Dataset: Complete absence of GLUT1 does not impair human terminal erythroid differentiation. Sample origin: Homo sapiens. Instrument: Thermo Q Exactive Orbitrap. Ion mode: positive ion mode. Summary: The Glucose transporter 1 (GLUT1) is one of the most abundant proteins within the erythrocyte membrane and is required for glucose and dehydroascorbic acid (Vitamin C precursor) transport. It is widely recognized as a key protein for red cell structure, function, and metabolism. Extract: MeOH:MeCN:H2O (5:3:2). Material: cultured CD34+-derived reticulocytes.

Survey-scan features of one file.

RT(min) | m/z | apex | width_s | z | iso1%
1.69 | 261.131 | 5.2e5 | 1 | - | -
1.69 | 247.129 | 3.5e5 | 2 | - | -
1.69 | 441.788 | 3.2e5 | 1 | - | -
1.69 | 284.186 | 3.0e5 | 2 | - | -
1.69 | 464.767 | 2.8e5 | 1 | - | -
1.70 | 188.071 | 2.1e6 | 1 | 1 | 11
1.70 | 300.199 | 1.7e6 | 1 | 2 | 31
1.70 | 205.097 | 9.8e5 | 1 | - | -
1.70 | 261.144 | 8.3e5 | 2 | - | -
1.70 | 113.964 | 8.3e5 | 63 | 1 | 2
1.70 | 314.181 | 8.1e5 | 1 | - | -
1.70 | 98.513 | 8.1e5 | 46 | - | -
1.70 | 297.155 | 6.7e5 | 1 | - | -
1.70 | 319.136 | 4.0e5 | 1 | - | -
1.70 | 316.212 | 3.1e5 | 2 | - | -
1.71 | 714.726 | 1.1e6 | 1 | - | -
1.71 | 714.643 | 1.0e6 | 1 | - | -
1.71 | 714.810 | 8.8e5 | 1 | - | -
1.71 | 714.560 | 8.6e5 | 1 | 3 | 84
1.71 | 659.748 | 6.5e5 | 1 | - | -
1.71 | 659.825 | 6.2e5 | 1 | - | -
1.71 | 659.902 | 5.4e5 | 1 | - | -
1.71 | 659.671 | 5.4e5 | 1 | - | -
1.71 | 714.976 | 4.5e5 | 1 | - | -
1.71 | 246.170 | 4.1e5 | 1 | - | -
1.71 | 659.594 | 3.5e5 | 1 | - | -
1.71 | 347.124 | 3.0e5 | 3 | - | -
1.72 | 115.076 | 5.2e5 | 2 | - | -
1.72 | 432.280 | 4.4e5 | 1 | - | -
1.73 | 130.159 | 1.3e6 | 2 | 1 | 8
1.73 | 416.228 | 6.7e5 | 1 | - | -
1.73 | 520.333 | 5.0e5 | 1 | - | -
1.73 | 114.092 | 3.5e5 | 2 | - | -
1.73 | 166.050 | 3.2e5 | 2 | - | -
1.73 | 564.359 | 3.1e5 | 1 | - | -
1.74 | 241.204 | 1.3e6 | 2 | 2 | 31
1.75 | 83.061 | 6.1e5 | 4 | - | -
1.75 | 110.021 | 6.0e5 | 4 | - | -
1.75 | 260.186 | 3.0e5 | 1 | - | -
1.75 | 114.074 | 2.9e5 | 4 | - | -
1.76 | 113.097 | 4.1e5 | 2 | - | -
1.78 | 355.064 | 1.6e6 | 2 | 1 | 21
1.78 | 361.139 | 7.6e5 | 2 | 1 | 20
1.78 | 73.066 | 3.9e5 | 4 | - | -
1.78 | 342.264 | 1.2e6 | 2 | 1 | 20
1.79 | 212.092 | 3.3e5 | 2 | - | -
1.80 | 309.127 | 1.9e6 | 2 | 1 | 16
1.80 | 353.117 | 1.0e6 | 2 | 1 | 17
1.81 | 98.513 | 6.1e5 | 8 | - | -
1.81 | 288.217 | 2.9e5 | 2 | - | -
1.81 | 214.123 | 7.9e5 | 2 | 1 | 16
1.81 | 182.081 | 3.3e5 | 2 | - | -
1.82 | 115.076 | 7.8e6 | 2 | 1 | 7
1.82 | 97.065 | 1.3e6 | 2 | 1 | 6
1.82 | 69.071 | 6.5e5 | 2 | - | -
1.82 | 137.133 | 6.5e5 | 2 | - | -
1.82 | 154.990 | 4.4e5 | 9 | 1 | 5
1.82 | 100.511 | 3.8e5 | 9 | - | -
1.83 | 246.243 | 1.9e6 | 2 | 1 | 15
1.83 | 315.134 | 4.4e5 | 4 | 1 | 21
1.84 | 149.045 | 9.8e6 | 2 | 1 | 4
1.84 | 190.071 | 3.6e6 | 2 | 1 | 6
1.84 | 111.021 | 3.0e6 | 8 | - | -
1.84 | 83.061 | 1.4e6 | 16 | - | -
1.84 | 112.018 | 1.2e6 | 8 | - | -
1.84 | 110.020 | 1.2e6 | 10 | - | -
1.84 | 167.056 | 1.1e6 | 2 | - | -
1.84 | 114.074 | 1.0e6 | 6 | - | -
1.84 | 99.513 | 9.9e5 | 9 | - | -
1.84 | 150.045 | 9.5e5 | 2 | - | -
1.84 | 90.508 | 8.8e5 | 7 | - | -
1.84 | 89.507 | 5.9e5 | 13 | - | -
1.84 | 118.087 | 5.4e5 | 11 | 1 | 4
1.84 | 177.040 | 5.3e5 | 2 | - | -
1.84 | 151.024 | 4.6e5 | 2 | - | -
1.84 | 91.505 | 3.7e5 | 7 | - | -
1.84 | 191.071 | 3.6e5 | 2 | - | -
1.84 | 184.986 | 3.1e5 | 7 | - | -
1.85 | 139.988 | 1.1e6 | 8 | 1 | 4
1.86 | 109.102 | 1.6e7 | 2 | 1 | 9
1.86 | 615.179 | 7.6e6 | 2 | 1 | 39
1.86 | 127.112 | 1.7e6 | 2 | 1 | 10
1.86 | 115.964 | 5.7e5 | 8 | - | -
1.86 | 156.991 | 4.0e5 | 7 | - | -
1.86 | 384.293 | 3.6e5 | 2 | 1 | 24
1.86 | 145.122 | 3.2e5 | 2 | - | -
1.86 | 163.133 | 5.5e5 | 2 | 1 | 8
1.86 | 185.115 | 3.7e5 | 2 | - | -
1.86 | 214.123 | 2.9e5 | 2 | - | -
1.87 | 528.180 | 3.7e5 | 2 | 1 | 31
1.89 | 160.043 | 7.5e5 | 2 | 1 | 7
1.89 | 335.106 | 6.1e5 | 2 | 1 | 17
1.89 | 176.071 | 4.1e5 | 2 | - | -
1.89 | 200.164 | 3.3e5 | 2 | - | -
1.90 | 274.274 | 7.2e6 | 2 | 1 | 17
1.90 | 226.180 | 8.5e5 | 2 | 1 | 14
1.90 | 244.191 | 3.1e5 | 2 | - | -
1.91 | 427.267 | 5.2e5 | 2 | 1 | 23
1.92 | 200.237 | 6.6e6 | 2 | 1 | 14
1.92 | 186.131 | 1.4e6 | 10 | 1 | 9
1.93 | 288.289 | 6.0e5 | 2 | 1 | 18
1.93 | 214.253 | 2.2e7 | 2 | 1 | 15
1.93 | 230.248 | 9.6e5 | 2 | 1 | 15
1.94 | 343.295 | 4.9e5 | 2 | 1 | 20
1.94 | 298.274 | 4.4e5 | 2 | 1 | 23
1.95 | 352.224 | 4.2e5 | 2 | - | -
1.96 | 166.086 | 1.2e6 | 2 | 1 | 11
1.96 | 295.226 | 6.3e5 | 2 | 1 | 19
1.96 | 331.247 | 5.0e5 | 2 | 1 | 23
1.96 | 353.229 | 4.3e5 | 2 | 1 | 21
1.96 | 302.305 | 3.1e5 | 2 | 1 | 20
1.96 | 313.237 | 2.8e5 | 2 | 1 | 18
1.98 | 282.279 | 4.2e5 | 2 | 1 | 20
1.98 | 228.268 | 4.8e6 | 2 | 1 | 16
1.98 | 372.310 | 4.3e5 | 2 | 1 | 22
1.98 | 136.021 | 3.8e5 | 2 | 1 | 7
1.98 | 211.133 | 3.7e5 | 2 | 1 | 14
1.99 | 258.279 | 2.5e6 | 2 | 1 | 17
1.99 | 304.299 | 1.9e6 | 2 | 1 | 23
2.00 | 242.284 | 6.9e6 | 2 | 1 | 17
2.00 | 228.196 | 1.8e6 | 2 | 1 | 15
2.00 | 250.177 | 5.3e5 | 2 | 1 | 14
2.00 | 398.326 | 3.8e5 | 2 | 1 | 23
2.00 | 213.109 | 3.7e5 | 2 | 1 | 11
2.00 | 378.240 | 2.5e6 | 2 | 1 | 20
2.00 | 616.176 | 9.6e5 | 3 | 1 | 41
2.00 | 327.336 | 3.8e5 | 2 | 1 | 21
2.00 | 386.326 | 3.0e5 | 2 | 1 | 26
2.01 | 223.063 | 1.4e7 | 2 | 1 | 1
2.01 | 224.063 | 1.8e6 | 2 | 1 | 9
2.01 | 424.341 | 1.7e6 | 2 | 1 | 28
2.01 | 213.146 | 9.3e5 | 2 | 1 | 11
2.01 | 300.289 | 8.5e5 | 4 | 1 | 20
2.01 | 704.577 | 5.8e5 | 12 | 1 | 26
2.01 | 248.059 | 4.8e5 | 2 | - | -
2.01 | 191.164 | 3.3e5 | 2 | - | -
2.01 | 207.032 | 3.2e5 | 2 | - | -
2.02 | 281.295 | 9.9e5 | 2 | 1 | 18
2.03 | 341.196 | 2.5e6 | 2 | 1 | 20
2.03 | 285.133 | 1.8e6 | 2 | 1 | 14
2.03 | 267.122 | 1.3e6 | 2 | 1 | 14
2.03 | 419.240 | 1.1e6 | 2 | 1 | 23
2.03 | 397.258 | 7.9e5 | 2 | 1 | 25
2.03 | 414.285 | 7.8e5 | 2 | 1 | 24
2.03 | 353.229 | 4.2e5 | 2 | 1 | 17
2.03 | 323.185 | 4.0e5 | 2 | 1 | 20
2.03 | 277.179 | 3.3e5 | 2 | 1 | 22
2.03 | 331.247 | 3.0e5 | 2 | 1 | 19
2.04 | 400.342 | 3.7e6 | 2 | - | -
2.04 | 332.331 | 1.6e6 | 2 | 1 | 25
2.04 | 140.082 | 5.4e5 | 17 | - | -
2.04 | 524.371 | 3.7e5 | 3 | 1 | 26
2.04 | 402.358 | 2.8e5 | 2 | - | -
2.05 | 225.148 | 9.8e5 | 2 | 1 | 14
2.05 | 426.357 | 1.5e6 | 2 | 1 | 27
2.05 | 311.185 | 1.2e6 | 2 | 1 | 19
2.05 | 333.167 | 4.0e5 | 2 | 1 | 19
2.06 | 158.154 | 2.5e6 | 2 | 1 | 9
2.06 | 703.574 | 1.4e6 | 9 | - | -
2.06 | 760.583 | 1.3e6 | 13 | 1 | 43
2.06 | 758.568 | 1.1e6 | 13 | 1 | 48
2.06 | 414.357 | 6.9e5 | 2 | 1 | 27
2.06 | 810.599 | 5.0e5 | 11 | 1 | 49
2.06 | 184.073 | 4.4e5 | 14 | 1 | 7
2.06 | 786.599 | 3.6e5 | 13 | 1 | 48
2.06 | 780.550 | 3.6e5 | 2 | - | -
2.06 | 784.583 | 3.0e5 | 13 | - | -
2.06 | 286.310 | 2.8e5 | 3 | 1 | 18
2.07 | 401.341 | 4.9e6 | 3 | 1 | 29
2.07 | 326.378 | 1.2e6 | 2 | 1 | 24
2.07 | 235.133 | 4.9e5 | 2 | 1 | 16
2.07 | 355.069 | 3.1e5 | 2 | 1 | 26
2.07 | 211.169 | 6.2e5 | 2 | 1 | 13
2.10 | 179.106 | 3.1e5 | 1 | - | -
2.11 | 428.373 | 3.7e6 | 2 | 1 | 27
2.11 | 782.566 | 8.4e5 | 2 | 1 | 48
2.11 | 780.550 | 6.6e5 | 2 | 1 | 46
2.11 | 270.315 | 3.9e5 | 4 | 1 | 20
2.11 | 107.049 | 3.7e5 | 2 | - | -
2.11 | 725.556 | 2.9e5 | 2 | 1 | 43
2.11 | 808.582 | 2.9e5 | 2 | 1 | 50
2.12 | 360.362 | 5.7e5 | 3 | 1 | 28
2.13 | 297.082 | 3.9e6 | 2 | - | -
2.13 | 223.063 | 3.0e6 | 2 | - | -
2.13 | 281.051 | 8.8e5 | 2 | - | -
2.13 | 298.082 | 8.1e5 | 2 | - | -
2.13 | 299.079 | 5.2e5 | 2 | - | -
2.13 | 322.077 | 4.0e5 | 2 | - | -
2.13 | 224.063 | 3.9e5 | 2 | - | -
2.13 | 225.060 | 3.0e5 | 2 | - | -
2.14 | 337.074 | 3.2e5 | 2 | 1 | 21
2.15 | 195.102 | 3.0e5 | 2 | - | -
2.17 | 182.009 | 2.9e5 | 2 | - | -
2.18 | 380.256 | 3.4e5 | 15 | - | -
2.21 | 243.135 | 5.0e5 | 2 | - | -
2.23 | 395.363 | 3.8e5 | 2 | 1 | 27
2.25 | 371.101 | 2.3e6 | 2 | 1 | 28
2.25 | 297.082 | 1.8e6 | 2 | - | -
2.25 | 389.111 | 1.6e6 | 2 | 1 | 29
2.25 | 223.064 | 1.6e6 | 2 | 1 | 3
2.25 | 411.093 | 1.3e6 | 2 | 1 | 30
2.25 | 149.045 | 6.8e5 | 2 | - | -
2.25 | 190.071 | 5.8e5 | 2 | - | -
2.25 | 298.081 | 3.5e5 | 2 | - | -
2.29 | 301.141 | 9.0e5 | 2 | 1 | 18
2.29 | 149.023 | 5.3e5 | 2 | 1 | 10
2.29 | 279.159 | 3.0e5 | 2 | - | -
2.31 | 338.341 | 8.8e6 | 3 | 1 | 24
2.37 | 85.040 | 8.2e5 | 7 | - | -
2.37 | 85.077 | 4.8e5 | 7 | - | -
2.41 | 463.130 | 2.3e6 | 2 | 1 | 41
2.41 | 485.112 | 2.1e6 | 2 | 1 | 39
2.41 | 223.063 | 1.5e6 | 2 | 1 | 4
2.41 | 297.082 | 1.4e6 | 2 | - | -
2.41 | 371.101 | 1.1e6 | 2 | 1 | 28
2.41 | 445.119 | 1.1e6 | 2 | 1 | 37
2.41 | 508.188 | 1.0e6 | 2 | 1 | 45
2.41 | 480.156 | 8.3e5 | 2 | 1 | 40
2.41 | 149.045 | 5.6e5 | 2 | - | -
2.41 | 190.071 | 4.4e5 | 2 | - | -
2.41 | 501.086 | 3.4e5 | 2 | 1 | 39
2.46 | 524.371 | 9.2e5 | 10 | 1 | 30
2.46 | 679.417 | 8.2e5 | 2 | 1 | 45
2.46 | 674.462 | 5.4e5 | 2 | 1 | 43
2.52 | 429.318 | 3.0e5 | 3 | 1 | 24
2.54 | 81.045 | 7.9e5 | 11 | 1 | 4
2.54 | 85.077 | 5.0e5 | 7 | 1 | 4
2.55 | 99.056 | 4.8e5 | 11 | - | -
2.56 | 179.093 | 3.0e5 | 9 | 1 | 9
2.60 | 85.040 | 9.6e5 | 11 | 1 | 3
2.60 | 100.064 | 4.4e5 | 11 | 1 | 5
2.60 | 72.069 | 2.9e5 | 11 | 1 | 4
2.66 | 443.334 | 3.7e5 | 4 | 1 | 23
2.68 | 355.282 | 3.4e5 | 4 | 1 | 22
2.69 | 371.101 | 9.4e5 | 2 | 1 | 29
2.69 | 554.176 | 9.2e5 | 2 | 1 | 50
2.69 | 559.131 | 5.7e5 | 2 | 1 | 46
2.69 | 582.207 | 5.3e5 | 2 | 1 | 50
2.69 | 399.308 | 3.2e5 | 4 | 1 | 22
2.70 | 123.079 | 3.0e5 | 2 | - | -
2.82 | 740.521 | 4.3e5 | 14 | 1 | 50
2.89 | 782.568 | 7.3e5 | 35 | 1 | 48
2.95 | 85.040 | 8.3e5 | 7 | - | -
2.95 | 85.077 | 4.8e5 | 4 | - | -
2.95 | 100.064 | 3.7e5 | 9 | - | -
2.96 | 81.045 | 7.6e5 | 5 | - | -
3.11 | 536.165 | 1.8e6 | 6 | 1 | 51
3.11 | 628.194 | 3.9e5 | 3 | 1 | 53
3.12 | 85.040 | 4.3e5 | 2 | - | -
3.15 | 369.351 | 4.1e5 | 6 | 1 | 30
3.30 | 256.263 | 7.1e5 | 3 | 1 | 16
3.30 | 100.064 | 3.3e5 | 3 | - | -
3.30 | 99.056 | 2.9e5 | 3 | - | -
3.36 | 85.077 | 3.3e5 | 5 | - | -
3.37 | 85.040 | 7.3e5 | 6 | - | -
3.52 | 85.040 | 1.2e6 | 10 | - | -
3.52 | 81.045 | 1.1e6 | 9 | 1 | 5
3.52 | 100.064 | 5.1e5 | 10 | - | -
3.52 | 99.056 | 4.9e5 | 9 | - | -
3.58 | 123.079 | 3.2e5 | 2 | - | -
3.59 | 413.266 | 5.2e5 | 3 | 1 | 26
3.67 | 74.097 | 5.0e5 | 72 | - | -
3.68 | 123.079 | 7.4e5 | 3 | - | -
3.68 | 82.053 | 5.0e5 | 3 | - | -
3.68 | 85.077 | 4.1e5 | 2 | 1 | 5
3.69 | 367.336 | 1.4e6 | 4 | 1 | 29
3.72 | 144.982 | 2.1e6 | 12 | 1 | 4
3.72 | 102.128 | 8.0e5 | 4 | 1 | 6
3.72 | 74.097 | 7.5e5 | 3 | 1 | 5
3.72 | 113.071 | 2.9e5 | 6 | 1 | 5
3.73 | 247.166 | 2.2e6 | 3 | 1 | 14
3.73 | 124.087 | 1.7e6 | 32 | 1 | 7
3.73 | 90.977 | 7.3e5 | 3 | - | -
3.73 | 226.951 | 7.1e5 | 2 | 1 | 3
3.73 | 158.964 | 3.8e5 | 2 | - | -
3.73 | 939.595 | 3.4e5 | 2 | 1 | 62
3.73 | 165.113 | 3.2e5 | 3 | 1 | 9
3.74 | 145.170 | 1.3e6 | 2 | - | -
3.74 | 100.113 | 1.2e6 | 2 | 1 | 7
3.74 | 230.140 | 7.1e5 | 2 | 1 | 14
3.75 | 81.045 | 1.5e6 | 6 | - | -
3.76 | 85.040 | 3.9e6 | 1 | 1 | 3
3.76 | 100.064 | 1.7e6 | 1 | - | -
3.76 | 72.069 | 9.9e5 | 1 | - | -
3.76 | 99.056 | 8.7e5 | 3 | - | -
3.76 | 179.093 | 4.9e5 | 1 | - | -
3.76 | 163.098 | 3.4e5 | 6 | - | -
3.76 | 132.041 | 3.8e5 | 2 | - | -
3.76 | 334.911 | 3.0e5 | 2 | - | -
3.76 | 332.917 | 2.9e5 | 2 | - | -
3.77 | 98.962 | 3.2e6 | 4 | - | -
3.77 | 126.968 | 2.6e6 | 3 | - | -
3.77 | 124.965 | 2.4e6 | 3 | - | -
3.77 | 100.957 | 1.1e6 | 4 | - | -
3.77 | 126.960 | 9.8e5 | 3 | - | -
3.77 | 128.963 | 9.1e5 | 4 | - | -
3.77 | 138.980 | 8.3e5 | 4 | - | -
3.77 | 760.584 | 5.3e5 | 4 | 1 | 49
3.77 | 758.568 | 5.2e5 | 4 | 1 | 50
3.77 | 101.509 | 4.1e5 | 5 | - | -
3.77 | 291.890 | 3.8e5 | 2 | - | -
3.77 | 293.885 | 3.3e5 | 2 | - | -
3.77 | 111.020 | 8.5e7 | 3 | - | -
3.77 | 139.988 | 3.6e7 | 4 | 1 | 4
3.77 | 112.018 | 3.2e7 | 3 | 1 | 0
3.77 | 90.508 | 2.9e7 | 4 | - | -
3.77 | 91.505 | 1.1e7 | 4 | - | -
3.77 | 184.985 | 9.7e6 | 4 | 1 | 5
3.77 | 99.513 | 8.0e6 | 6 | - | -
3.77 | 111.522 | 6.9e6 | 3 | - | -
3.77 | 165.991 | 6.5e6 | 3 | 1 | 5
3.77 | 207.017 | 6.4e6 | 3 | 1 | 7
3.77 | 81.521 | 5.1e6 | 4 | - | -
3.77 | 131.534 | 4.9e6 | 3 | - | -
3.77 | 94.046 | 4.7e6 | 3 | - | -
3.77 | 113.017 | 4.4e6 | 3 | - | -
3.77 | 143.959 | 3.3e6 | 4 | 1 | 3
3.77 | 181.014 | 3.1e6 | 3 | 1 | 7
3.77 | 111.519 | 3.1e6 | 3 | - | -
3.77 | 100.510 | 2.9e6 | 6 | - | -
3.77 | 112.520 | 2.6e6 | 3 | - | -
3.77 | 109.522 | 2.4e6 | 3 | - | -
3.77 | 73.533 | 2.1e6 | 4 | - | -
3.77 | 143.981 | 2.0e6 | 4 | - | -
3.77 | 69.995 | 1.9e6 | 4 | - | -
3.77 | 140.996 | 1.8e6 | 4 | 1 | 5
3.77 | 91.009 | 1.7e6 | 4 | - | -
3.77 | 125.986 | 1.6e6 | 5 | - | -
3.77 | 92.504 | 1.5e6 | 4 | - | -
3.77 | 91.006 | 1.0e6 | 4 | - | -
3.77 | 167.013 | 9.8e5 | 4 | 1 | 6
3.77 | 123.041 | 9.5e5 | 4 | 1 | 15
3.77 | 125.972 | 9.4e5 | 3 | - | -
3.77 | 151.035 | 7.9e5 | 3 | 1 | 12
3.77 | 79.000 | 7.8e5 | 5 | - | -
3.77 | 70.992 | 7.7e5 | 4 | - | -
3.77 | 82.538 | 7.3e5 | 4 | - | -
3.77 | 92.007 | 6.9e5 | 5 | - | -
3.77 | 95.044 | 6.4e5 | 4 | - | -
3.77 | 94.546 | 6.3e5 | 2 | - | -
3.77 | 226.012 | 6.2e5 | 4 | - | -
3.77 | 140.986 | 6.0e5 | 3 | - | -
3.77 | 110.009 | 5.5e5 | 8 | - | -
3.77 | 142.984 | 5.4e5 | 4 | - | -
3.77 | 188.978 | 5.4e5 | 3 | - | -
3.77 | 92.005 | 5.2e5 | 4 | - | -
3.77 | 70.013 | 4.8e5 | 5 | - | -
3.77 | 113.519 | 4.5e5 | 3 | - | -
3.77 | 145.980 | 4.5e5 | 3 | - | -
3.77 | 478.329 | 4.3e5 | 3 | 1 | 29
3.77 | 169.984 | 4.2e5 | 2 | - | -
3.77 | 181.988 | 4.1e5 | 3 | - | -
3.77 | 94.547 | 4.1e5 | 2 | - | -
3.77 | 289.889 | 4.1e5 | 5 | - | -
3.77 | 185.983 | 3.9e5 | 3 | - | -
3.77 | 127.968 | 3.4e5 | 3 | - | -
3.77 | 162.994 | 3.3e5 | 2 | - | -
3.77 | 211.010 | 3.3e5 | 3 | - | -
3.77 | 217.979 | 3.3e5 | 4 | - | -
3.77 | 208.015 | 3.3e5 | 3 | - | -
3.77 | 239.106 | 3.2e5 | 4 | - | -
3.77 | 74.531 | 3.2e5 | 3 | - | -
3.77 | 93.504 | 3.1e5 | 5 | - | -
3.77 | 330.915 | 3.1e5 | 5 | - | -
3.77 | 140.975 | 3.0e5 | 5 | - | -
3.77 | 100.012 | 3.0e5 | 5 | - | -
3.77 | 133.530 | 2.9e5 | 3 | - | -
3.77 | 118.028 | 2.8e5 | 3 | - | -
3.78 | 102.034 | 6.2e6 | 3 | - | -
3.78 | 174.957 | 2.4e6 | 5 | 1 | 5
3.78 | 132.531 | 1.9e6 | 3 | - | -
3.78 | 223.988 | 1.2e6 | 7 | - | -
3.78 | 130.522 | 9.8e5 | 6 | - | -
3.78 | 112.518 | 9.7e5 | 3 | - | -
3.78 | 108.023 | 7.8e5 | 16 | - | -
3.78 | 195.993 | 6.8e5 | 5 | - | -
3.78 | 122.547 | 5.6e5 | 2 | - | -
3.78 | 132.035 | 5.5e5 | 3 | - | -
3.78 | 215.984 | 5.3e5 | 4 | - | -
3.78 | 102.536 | 4.4e5 | 3 | - | -
3.78 | 125.964 | 4.4e5 | 2 | - | -
3.78 | 82.023 | 3.3e5 | 3 | - | -
3.78 | 133.033 | 2.9e5 | 1 | - | -
3.79 | 100.014 | 4.7e5 | 4 | - | -
3.79 | 178.949 | 4.5e5 | 5 | - | -
3.79 | 163.991 | 4.6e6 | 8 | 1 | 6
3.79 | 122.964 | 2.2e6 | 2 | - | -
3.79 | 496.339 | 1.9e6 | 3 | 1 | 28
3.79 | 133.930 | 1.1e6 | 7 | - | -
3.79 | 297.146 | 8.9e5 | 2 | 2 | 28
3.79 | 182.962 | 6.0e5 | 22 | - | -
3.79 | 380.256 | 5.5e5 | 6 | - | -
3.79 | 83.997 | 5.2e5 | 4 | - | -
3.79 | 79.997 | 3.8e5 | 8 | - | -
3.79 | 298.144 | 3.4e5 | 2 | 2 | 35
3.79 | 135.926 | 2.8e5 | 8 | - | -
3.80 | 205.017 | 2.2e6 | 6 | 1 | 8
3.80 | 149.988 | 1.7e6 | 17 | - | -
3.80 | 296.146 | 8.6e5 | 3 | 2 | 30
3.80 | 116.524 | 2.8e5 | 6 | - | -
